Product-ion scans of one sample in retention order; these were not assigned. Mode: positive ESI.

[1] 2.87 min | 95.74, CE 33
94.94 ; intensité 964
95.90 ; intensité 999

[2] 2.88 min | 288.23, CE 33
160.90 ; intensité 81
180.08 ; intensité 67
217.04 ; intensité 93
235.06 ; intensité 155
252.33 ; intensité 143
253.02 ; intensité 784
270.13 ; intensité 106
270.80 ; intensité 999

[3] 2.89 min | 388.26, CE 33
371.27 ; intensité 999

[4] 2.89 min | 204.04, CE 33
186.93 ; intensité 999

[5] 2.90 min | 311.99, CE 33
162.95 ; intensité 90
294.92 ; intensité 999

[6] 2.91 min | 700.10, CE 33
205.19 ; intensité 99
235.07 ; intensité 999
271.26 ; intensité 81
291.29 ; intensité 110
323.33 ; intensité 173
341.24 ; intensité 861
358.97 ; intensité 153
520.40 ; intensité 167

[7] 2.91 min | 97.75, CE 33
54.90 ; intensité 8
68.80 ; intensité 15
97.93 ; intensité 999

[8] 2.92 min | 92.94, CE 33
60.91 ; intensité 13
73.83 ; intensité 12
92.97 ; intensité 999

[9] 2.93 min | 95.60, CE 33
94.91 ; intensité 999
95.86 ; intensité 986

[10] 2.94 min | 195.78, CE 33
162.94 ; intensité 114
163.94 ; intensité 999
177.08 ; intensité 71
178.04 ; intensité 60
181.65 ; intensité 46

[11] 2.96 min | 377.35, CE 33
243.14 ; intensité 999
244.25 ; intensité 135
359.17 ; intensité 172

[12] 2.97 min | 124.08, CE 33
67.79 ; intensité 23
96.06 ; intensité 31
105.94 ; intensité 78
106.89 ; intensité 189
124.02 ; intensité 999

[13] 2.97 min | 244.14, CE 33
198.01 ; intensité 999
199.03 ; intensité 58
227.02 ; intensité 102

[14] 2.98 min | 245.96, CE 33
199.01 ; intensité 85
200.03 ; intensité 999
228.86 ; intensité 101

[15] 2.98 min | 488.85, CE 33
198.11 ; intensité 199
199.10 ; intensité 46
200.08 ; intensité 119
243.94 ; intensité 999
245.02 ; intensité 214
246.02 ; intensité 642

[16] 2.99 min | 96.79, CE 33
69.05 ; intensité 7
96.95 ; intensité 999

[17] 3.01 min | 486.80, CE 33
197.99 ; intensité 175
244.02 ; intensité 999

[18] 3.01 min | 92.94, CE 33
56.90 ; intensité 3
60.75 ; intensité 22
74.94 ; intensité 22
93.14 ; intensité 999

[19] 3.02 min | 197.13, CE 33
150.16 ; intensité 45
151.15 ; intensité 66
178.01 ; intensité 696
179.04 ; intensité 999
180.09 ; intensité 43

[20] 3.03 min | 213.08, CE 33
153.95 ; intensité 999
180.96 ; intensité 68
195.12 ; intensité 113
196.21 ; intensité 77
197.01 ; intensité 279

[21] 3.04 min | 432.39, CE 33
216.04 ; intensité 71
234.14 ; intensité 373
252.11 ; intensité 356
270.16 ; intensité 280
414.31 ; intensité 51
415.34 ; intensité 999

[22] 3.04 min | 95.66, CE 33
94.93 ; intensité 999
95.95 ; intensité 939

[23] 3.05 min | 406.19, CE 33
151.21 ; intensité 46
167.02 ; intensité 44
209.18 ; intensité 999
227.09 ; intensité 373
374.30 ; intensité 771
375.35 ; intensité 110
389.03 ; intensité 54

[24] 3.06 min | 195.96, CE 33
150.11 ; intensité 46
163.13 ; intensité 97
163.86 ; intensité 999
177.04 ; intensité 150
178.03 ; intensité 638
181.83 ; intensité 53

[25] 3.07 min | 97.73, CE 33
54.93 ; intensité 11
69.01 ; intensité 10
69.96 ; intensité 8
97.91 ; intensité 999

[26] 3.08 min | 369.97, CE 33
159.14 ; intensité 52
176.91 ; intensité 174
335.21 ; intensité 999
352.27 ; intensité 55
352.90 ; intensité 431

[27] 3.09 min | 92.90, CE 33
56.86 ; intensité 11
59.89 ; intensité 7
60.84 ; intensité 25
62.99 ; intensité 5
92.95 ; intensité 999

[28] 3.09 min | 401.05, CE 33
163.12 ; intensité 54
174.11 ; intensité 165
190.20 ; intensité 350
251.05 ; intensité 222
294.92 ; intensité 176
350.81 ; intensité 65
351.96 ; intensité 999
365.33 ; intensité 84
382.34 ; intensité 61
383.33 ; intensité 138

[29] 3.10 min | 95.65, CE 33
94.84 ; intensité 899
95.87 ; intensité 999

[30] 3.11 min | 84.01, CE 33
83.12 ; intensité 72
84.05 ; intensité 999

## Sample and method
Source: Nicotiana tabacum
Strain: White Burley
Method: LC-MS positive ion mode, Thermo LTQ
Material: leaf
Data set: M-CMV infected Nicotiana tabacum
